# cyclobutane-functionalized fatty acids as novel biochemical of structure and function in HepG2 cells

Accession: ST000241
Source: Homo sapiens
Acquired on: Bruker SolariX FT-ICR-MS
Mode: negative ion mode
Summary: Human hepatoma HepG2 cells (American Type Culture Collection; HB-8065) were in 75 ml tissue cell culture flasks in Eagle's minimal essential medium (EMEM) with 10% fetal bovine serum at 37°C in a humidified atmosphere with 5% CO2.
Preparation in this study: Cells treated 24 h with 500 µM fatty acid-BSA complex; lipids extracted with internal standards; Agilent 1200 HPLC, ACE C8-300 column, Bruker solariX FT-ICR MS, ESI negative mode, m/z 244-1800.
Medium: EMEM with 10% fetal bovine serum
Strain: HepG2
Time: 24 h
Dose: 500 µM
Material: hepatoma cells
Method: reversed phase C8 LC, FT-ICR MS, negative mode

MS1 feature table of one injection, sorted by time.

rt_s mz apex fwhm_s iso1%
1632 747.565 1.1e5 7 -
1633 776.486 1.2e5 30 -
1639 1560.038 1.2e5 17 -
1639 810.507 9.4e4 16 -
1640 802.508 1.3e5 4 -
1640 777.557 1.1e5 11 -
1640 1036.718 1.1e5 9 -
1640 832.585 9.5e4 13 -
1643 866.567 1.1e5 5 -
1644 855.570 1.2e5 13 -
1647 1561.042 1.2e5 16 -
1647 846.472 1.1e5 4 -
1649 857.651 1.1e5 10 -
1649 802.508 1.2e5 6 -
1653 802.569 1.4e5 9 -
1653 750.569 1.0e5 6 -
1653 267.865 1.0e5 126 -
1653 832.585 9.9e4 8 -
1654 782.551 1.4e5 33 -
1654 749.550 1.3e5 8 -
1654 765.508 9.4e4 15 -
1655 855.571 7.8e4 5 -
1657 694.603 8.9e4 7 -
1658 1321.265 1.2e5 7 -
1658 278.829 1.0e5 10 -
1660 828.533 1.3e5 9 -
1660 745.519 1.2e5 18 -
1664 1528.056 1.1e5 7 -
1665 981.097 1.3e5 18 -
1665 773.561 9.8e4 13 -
1666 720.553 6.7e4 4 -
1667 1492.044 1.4e5 21 -
1667 744.500 1.2e5 12 -
1667 1460.996 9.5e4 9 -
1667 802.569 9.4e4 5 -
1667 747.564 9.1e4 6 -
1668 718.582 1.3e5 16 -
1669 372.285 7.8e4 26 -
1670 708.635 1.3e5 14 -
1670 143.715 1.2e5 24 -
1670 749.550 1.2e5 10 -
1670 777.500 9.9e4 4 -
1671 855.570 1.3e5 7 -
1671 256.866 1.1e5 25 -
1672 1517.054 1.2e5 11 -
1672 832.583 8.1e4 4 -
1674 248.528 1.2e5 29 -
1675 1421.042 1.3e5 11 -
1675 813.525 1.1e5 27 -
1675 874.502 1.1e5 8 -
1676 1529.060 1.3e5 6 -
1676 719.482 1.0e5 19 -
1676 143.915 5.8e4 6 -
1677 1424.001 9.7e4 10 -
1677 828.574 8.3e4 5 -
1678 1399.279 1.1e5 5 -
1678 805.547 1.1e5 31 -
1678 240.190 9.3e4 23 -
1679 738.490 9.3e4 13 -
1682 803.523 1.2e5 19 -
1683 819.528 1.3e5 6 -
1684 767.523 1.3e5 17 -
1685 1509.021 1.2e5 10 -
1685 870.522 1.1e5 11 -
1686 288.174 1.1e5 9 -
1690 822.579 1.1e5 9 -
1690 828.084 8.1e4 7 -
1692 276.203 5.4e4 7 -
1696 949.719 1.3e5 6 -
1699 671.067 9.3e4 13 -
1700 873.694 1.1e5 9 -
1706 443.878 9.3e4 13 -
1710 827.083 1.3e5 31 -
1710 888.674 1.2e5 17 -
1717 748.551 1.1e5 18 -
1718 1546.301 1.2e5 8 -
1718 671.067 8.9e4 16 -
1727 766.520 1.1e5 12 -
1728 776.506 1.2e5 8 -
1728 267.530 6.3e4 15 -
1730 904.697 1.3e5 5 -
1730 806.570 1.0e5 12 -
1730 916.742 8.3e4 6 -
1733 854.566 1.1e5 13 -
1736 650.450 6.1e4 6 -
1737 920.729 1.0e5 6 -
1738 301.268 9.6e4 8 -
1751 742.521 1.2e5 10 -
1752 719.526 8.7e4 10 -
1752 806.570 7.4e4 8 -
1762 671.067 1.1e5 34 -
1763 766.520 1.2e5 15 -
1769 959.798 1.2e5 11 -
1772 742.521 1.2e5 21 -
1775 748.551 1.2e5 38 -
1784 258.858 1.0e5 376 -
1786 748.551 9.4e4 4 -
1788 719.526 1.1e5 23 -
1790 904.697 1.1e5 7 -
1792 855.570 1.2e5 28 -
1792 802.559 1.1e5 21 -
1795 749.564 1.0e5 18 -
1796 806.570 1.3e5 73 -
1797 766.520 1.1e5 4 -
1798 297.278 7.7e4 10 -
1798 267.865 5.6e4 8 -
1799 802.558 1.2e5 18 -
1801 267.530 8.8e4 167 -
1808 798.580 1.3e5 9 -
1808 830.559 1.2e5 42 -
1809 719.525 1.1e5 31 -
1811 904.697 9.3e4 12 -
1812 1032.637 1.3e5 12 -
1812 844.509 8.9e4 9 -
1814 671.067 1.1e5 54 -
1815 742.521 1.1e5 57 -
1816 802.519 1.2e5 5 -
1816 650.346 8.6e4 11 -
1818 855.570 1.0e5 18 -
1820 780.571 9.8e4 7 -
1821 297.277 9.7e4 21 -
1825 798.581 9.6e4 22 -
1825 650.231 6.8e4 5 -
1826 802.519 1.1e5 11 -
1827 776.543 1.3e5 17 52
1831 748.550 1.4e5 46 -
1831 981.098 1.3e5 5 -
1834 749.564 1.1e5 6 -
1835 459.196 1.1e5 18 -
1835 766.520 1.4e5 39 55
1838 802.519 1.1e5 6 -
1838 802.559 1.1e5 17 -
1840 830.559 1.4e5 26 -
1840 772.566 1.3e5 18 -
1841 766.497 9.5e4 7 -
1842 671.068 9.8e4 14 -
1844 806.570 1.2e5 11 -
1849 855.570 1.4e5 23 -
1850 798.581 1.0e5 14 -
1850 259.192 5.2e4 7 -
1852 827.082 1.3e5 116 -
1856 740.506 7.2e4 9 -
1857 845.543 1.0e5 13 -
1860 297.278 6.8e4 9 -
1861 794.518 9.4e4 20 -
1862 904.698 9.2e4 9 -
1866 830.559 1.2e5 21 -
1868 981.097 1.1e5 9 -
1869 766.520 1.2e5 5 -
1871 459.196 1.0e5 18 -
1873 749.563 9.6e4 27 -
1875 855.570 8.8e4 8 -
1880 776.543 1.3e5 46 -
1880 827.082 1.1e5 22 -
1882 766.521 9.4e4 9 -
1883 748.550 1.2e5 40 -
1886 749.563 1.3e5 33 -
1892 827.085 8.5e4 7 -
1894 844.509 9.2e4 10 -
1896 794.518 1.0e5 33 -
1898 981.098 1.0e5 14 -
1901 766.520 1.1e5 14 -
1902 776.506 1.1e5 11 -
1902 718.522 1.0e5 14 -
1907 806.570 1.1e5 18 -
1913 845.542 8.9e4 20 -
1916 718.522 8.1e4 8 -
1918 751.514 1.4e5 29 -
1923 459.196 9.8e4 10 -
1923 802.559 9.1e4 10 -
1923 779.533 7.5e4 10 -
1925 830.559 1.2e5 21 -
1927 766.520 1.0e5 8 -
1929 776.543 1.3e5 44 -
1929 820.532 8.3e4 9 -
1931 671.067 1.3e5 67 -
1936 802.558 9.1e4 11 -
1936 267.530 7.9e4 43 -
1938 650.090 8.4e4 5 -
1939 718.523 9.0e4 7 -
1942 742.521 1.0e5 16 -
1945 844.508 9.6e4 4 -
1946 749.562 1.3e5 13 -
1947 845.541 8.9e4 5 -
1950 259.192 5.5e4 6 -
1955 844.508 9.6e4 6 -
1962 749.563 1.1e5 7 -
1963 981.096 9.3e4 12 -
1964 718.523 9.0e4 8 -
1965 845.543 9.4e4 7 -
1965 766.520 8.9e4 15 -
1968 820.532 1.1e5 20 -
1971 982.099 8.1e4 4 -
1972 806.570 1.2e5 15 -
1973 718.522 1.1e5 8 -
1974 776.543 1.2e5 31 -
1975 767.523 9.7e4 6 -
1983 981.098 9.2e4 7 -
1984 806.569 9.6e4 4 -
1987 802.559 9.1e4 23 -
